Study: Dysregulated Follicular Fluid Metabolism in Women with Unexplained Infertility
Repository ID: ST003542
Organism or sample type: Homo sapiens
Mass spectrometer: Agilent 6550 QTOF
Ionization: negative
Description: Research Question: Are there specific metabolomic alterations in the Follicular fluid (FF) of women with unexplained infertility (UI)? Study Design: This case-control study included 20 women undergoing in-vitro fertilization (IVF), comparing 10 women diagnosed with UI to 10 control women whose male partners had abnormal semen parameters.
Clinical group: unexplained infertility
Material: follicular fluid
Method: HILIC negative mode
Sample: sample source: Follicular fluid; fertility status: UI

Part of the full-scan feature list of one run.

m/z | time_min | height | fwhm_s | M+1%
901.0312 | 16.92 | 1.7e3 | 22 | -
833.0209 | 16.92 | 1.7e3 | 14 | -
939.0409 | 16.92 | 1.6e3 | 12 | -
913.0351 | 16.92 | 1.6e3 | 17 | -
903.0346 | 16.92 | 1.6e3 | 24 | -
877.0327 | 16.92 | 1.6e3 | 23 | -
883.0348 | 16.92 | 1.6e3 | 23 | -
949.0440 | 16.92 | 1.6e3 | 20 | -
787.0185 | 16.92 | 1.6e3 | 22 | -
937.0366 | 16.92 | 1.6e3 | 24 | -
891.0281 | 16.92 | 1.6e3 | 24 | -
943.0415 | 16.92 | 1.6e3 | 14 | -
885.0355 | 16.92 | 1.6e3 | 22 | -
869.0326 | 16.92 | 1.6e3 | 36 | 45
991.0510 | 16.92 | 1.5e3 | 17 | -
925.0349 | 16.92 | 1.5e3 | 22 | -
887.0343 | 16.92 | 1.5e3 | 22 | -
853.0248 | 16.92 | 1.4e3 | 27 | -
845.0284 | 16.92 | 1.4e3 | 27 | -
897.0325 | 16.92 | 1.4e3 | 27 | -
843.0249 | 16.92 | 1.4e3 | 14 | -
809.0210 | 16.92 | 1.4e3 | 30 | -
855.0265 | 16.92 | 1.4e3 | 27 | -
807.0270 | 16.92 | 1.4e3 | 34 | -
749.0066 | 16.92 | 1.3e3 | 22 | -
835.0245 | 16.92 | 1.3e3 | 33 | -
775.0226 | 16.92 | 1.3e3 | 22 | -
823.0224 | 16.92 | 1.3e3 | 22 | -
819.0310 | 16.92 | 1.3e3 | 22 | -
777.0195 | 16.92 | 1.2e3 | 33 | -
791.0254 | 16.92 | 1.2e3 | 33 | -
751.0179 | 16.92 | 1.2e3 | 30 | -
789.0230 | 16.92 | 1.2e3 | 36 | -
773.0198 | 16.92 | 1.1e3 | 30 | -
707.0164 | 16.92 | 1.1e3 | 25 | -
741.0156 | 16.92 | 1.1e3 | 39 | -
717.0203 | 16.92 | 1.1e3 | 24 | -
769.0169 | 16.92 | 1.0e3 | 35 | -
727.0139 | 16.92 | 1.0e3 | 12 | -
785.0186 | 16.92 | 1.0e3 | 27 | -
703.0205 | 16.92 | 9.8e2 | 35 | -
691.0080 | 16.92 | 9.7e2 | 17 | -
683.0163 | 16.92 | 9.4e2 | 12 | -
742.5304 | 16.92 | 9.4e2 | 14 | -
669.0160 | 16.92 | 8.8e2 | 27 | -
651.0138 | 16.92 | 8.8e2 | 14 | -
681.0149 | 16.92 | 8.5e2 | 32 | -
655.0095 | 16.92 | 8.3e2 | 40 | -
558.1934 | 16.92 | 7.2e2 | 119 | -
577.0080 | 16.92 | 6.4e2 | 22 | -
830.5809 | 16.98 | 2.2e3 | 22 | -
487.1569 | 16.98 | 2.2e3 | 118 | -
933.0370 | 16.98 | 2.0e3 | 17 | -
820.5524 | 16.98 | 1.8e3 | 12 | -
999.0504 | 16.98 | 1.8e3 | 17 | -
983.0446 | 16.98 | 1.8e3 | 19 | -
981.0435 | 16.98 | 1.7e3 | 25 | -
911.0378 | 16.98 | 1.7e3 | 24 | -
889.0304 | 16.98 | 1.7e3 | 17 | -
390.1208 | 16.98 | 1.7e3 | 69 | -
829.6315 | 16.98 | 1.7e3 | 17 | -
855.6482 | 16.98 | 1.7e3 | 17 | -
909.0349 | 16.98 | 1.6e3 | 28 | -
959.0366 | 16.98 | 1.6e3 | 19 | -
973.0324 | 16.98 | 1.6e3 | 19 | -
831.0230 | 16.98 | 1.6e3 | 27 | -
863.0232 | 16.98 | 1.5e3 | 20 | -
859.0306 | 16.98 | 1.5e3 | 22 | -
867.0310 | 16.98 | 1.4e3 | 22 | -
893.0324 | 16.98 | 1.4e3 | 31 | -
947.0377 | 16.98 | 1.4e3 | 27 | -
825.0199 | 16.98 | 1.4e3 | 19 | -
931.0378 | 16.98 | 1.3e3 | 25 | -
839.0270 | 16.98 | 1.3e3 | 34 | -
851.0248 | 16.98 | 1.3e3 | 24 | -
811.0259 | 16.98 | 1.3e3 | 17 | -
805.0214 | 16.98 | 1.3e3 | 30 | -
821.0214 | 16.98 | 1.3e3 | 22 | -
803.0249 | 16.98 | 1.3e3 | 25 | -
739.0184 | 16.98 | 1.2e3 | 32 | -
919.0300 | 16.98 | 1.2e3 | 28 | -
362.1316 | 16.98 | 1.2e3 | 120 | -
783.0173 | 16.98 | 1.2e3 | 31 | -
817.0214 | 16.98 | 1.2e3 | 28 | -
737.0165 | 16.98 | 1.2e3 | 27 | -
873.0277 | 16.98 | 1.2e3 | 27 | -
729.0148 | 16.98 | 1.2e3 | 31 | -
745.0078 | 16.98 | 1.2e3 | 25 | -
781.0152 | 16.98 | 1.2e3 | 20 | -
815.0276 | 16.98 | 1.2e3 | 24 | -
757.0163 | 16.98 | 1.1e3 | 27 | -
747.0185 | 16.98 | 1.1e3 | 31 | -
759.0236 | 16.98 | 1.1e3 | 31 | -
763.0122 | 16.98 | 1.1e3 | 29 | -
797.0235 | 16.98 | 1.1e3 | 31 | -
771.0176 | 16.98 | 1.1e3 | 17 | -
723.0202 | 16.98 | 1.1e3 | 30 | -
721.0172 | 16.98 | 1.0e3 | 22 | -
663.0109 | 16.98 | 1.0e3 | 14 | -
743.0119 | 16.98 | 9.9e2 | 30 | -
725.0101 | 16.98 | 9.8e2 | 49 | -
687.0109 | 16.98 | 9.5e2 | 17 | -
705.0162 | 16.98 | 9.4e2 | 17 | -
619.0120 | 16.98 | 9.1e2 | 32 | -
711.0079 | 16.98 | 9.1e2 | 22 | -
685.0058 | 16.98 | 9.0e2 | 22 | -
647.0086 | 16.98 | 8.9e2 | 24 | -
673.0036 | 16.98 | 8.7e2 | 23 | -
701.0103 | 16.98 | 8.6e2 | 22 | -
629.0117 | 16.98 | 7.5e2 | 22 | -
645.0123 | 16.98 | 7.1e2 | 14 | -
451.0694 | 17.02 | 2.1e3 | 51 | -
112.9827 | 17.02 | 1.1e3 | 50 | -
779.0195 | 17.02 | 1.1e3 | 30 | -
699.0144 | 17.02 | 1.0e3 | 40 | -
635.0326 | 17.02 | 9.2e2 | 29 | -
397.2204 | 17.06 | 2.8e3 | 33 | -
515.0564 | 17.06 | 1.2e3 | 30 | -
811.0164 | 17.06 | 1.1e3 | 32 | -
797.6428 | 17.06 | 1.1e3 | 19 | -
431.1673 | 17.06 | 1.1e3 | 70 | -
905.5938 | 17.06 | 9.4e2 | 13 | -
329.2273 | 17.06 | 8.9e2 | 46 | -
573.2640 | 17.06 | 8.6e2 | 25 | -
659.0119 | 17.06 | 8.0e2 | 22 | -
716.5885 | 17.14 | 2.7e3 | 22 | 48
835.6347 | 17.14 | 2.5e3 | 22 | 54
834.6301 | 17.14 | 1.9e3 | 22 | -
389.1104 | 17.14 | 1.8e3 | 123 | -
236.1004 | 17.14 | 1.7e3 | 49 | -
441.2466 | 17.14 | 1.5e3 | 37 | -
862.6468 | 17.14 | 1.4e3 | 22 | 59
436.0659 | 17.14 | 1.3e3 | 64 | 71
734.6001 | 17.14 | 1.3e3 | 22 | -
485.2740 | 17.14 | 1.0e3 | 37 | -
516.5588 | 17.14 | 9.7e2 | 62 | -
473.1721 | 17.14 | 9.7e2 | 107 | -
245.0924 | 17.14 | 9.6e2 | 97 | -
529.3019 | 17.14 | 8.9e2 | 15 | -
604.4535 | 17.14 | 8.7e2 | 27 | -
433.1657 | 17.14 | 8.0e2 | 29 | -
335.1231 | 17.14 | 7.1e2 | 33 | -
656.5667 | 17.19 | 2.9e3 | 22 | 43
730.6045 | 17.19 | 2.2e3 | 13 | -
423.0851 | 17.19 | 2.0e3 | 118 | -
459.1631 | 17.19 | 1.8e3 | 94 | -
744.6197 | 17.19 | 1.5e3 | 21 | 59
417.1207 | 17.19 | 1.5e3 | 124 | -
700.5961 | 17.19 | 1.4e3 | 22 | -
333.1014 | 17.19 | 1.2e3 | 59 | -
291.0289 | 17.19 | 1.1e3 | 79 | -
728.6247 | 17.19 | 1.0e3 | 23 | -
361.0959 | 17.19 | 9.8e2 | 113 | -
704.5894 | 17.19 | 9.7e2 | 20 | -
502.2024 | 17.19 | 9.2e2 | 64 | -
703.4838 | 17.19 | 8.4e2 | 27 | -
409.2269 | 17.19 | 7.4e2 | 21 | -
266.9830 | 17.19 | 7.2e2 | 30 | -
253.0157 | 17.23 | 2.6e3 | 135 | -
418.1171 | 17.23 | 2.5e3 | 122 | -
381.2266 | 17.23 | 2.2e3 | 33 | 27
670.5823 | 17.23 | 2.2e3 | 15 | -
327.0111 | 17.23 | 2.1e3 | 128 | -
732.6127 | 17.23 | 2.1e3 | 20 | -
126.9017 | 17.23 | 1.6e3 | 50 | -
731.5167 | 17.23 | 1.4e3 | 20 | -
402.1322 | 17.23 | 1.4e3 | 111 | -
672.5829 | 17.23 | 1.3e3 | 15 | -
425.2515 | 17.23 | 1.2e3 | 25 | -
745.5273 | 17.23 | 1.2e3 | 20 | 56
280.9811 | 17.23 | 1.1e3 | 33 | -
771.6278 | 17.23 | 1.1e3 | 26 | -
171.0153 | 17.23 | 9.8e2 | 79 | -
659.5297 | 17.23 | 9.3e2 | 20 | -
485.1746 | 17.23 | 8.8e2 | 39 | -
461.1598 | 17.23 | 8.4e2 | 62 | -
465.2961 | 17.23 | 8.2e2 | 13 | -
174.0554 | 17.23 | 7.6e2 | 23 | -
401.0728 | 17.23 | 7.5e2 | 66 | -
711.0971 | 17.23 | 6.6e2 | 50 | -
726.0897 | 17.23 | 6.4e2 | 26 | -
773.5601 | 17.30 | 2.3e3 | 20 | 42
746.6303 | 17.30 | 1.7e3 | 20 | 53
698.6119 | 17.30 | 1.2e3 | 17 | -
759.5443 | 17.30 | 1.2e3 | 17 | 50
132.8966 | 17.30 | 1.0e3 | 35 | -
298.0283 | 17.30 | 1.0e3 | 20 | -
290.0601 | 17.30 | 9.9e2 | 121 | -
365.0418 | 17.30 | 9.5e2 | 47 | -
221.0800 | 17.30 | 8.1e2 | 21 | -
843.1315 | 17.30 | 7.7e2 | 119 | -
761.0106 | 17.30 | 6.8e2 | 17 | -
288.0626 | 17.35 | 2.8e3 | 114 | -
489.2709 | 17.35 | 2.4e3 | 23 | 32
257.0651 | 17.35 | 1.6e3 | 329 | -
773.1425 | 17.35 | 1.3e3 | 143 | -
421.1495 | 17.35 | 1.2e3 | 52 | -
649.0631 | 17.35 | 9.9e2 | 25 | -
318.0548 | 17.35 | 9.1e2 | 17 | -
724.0741 | 17.35 | 9.1e2 | 59 | -
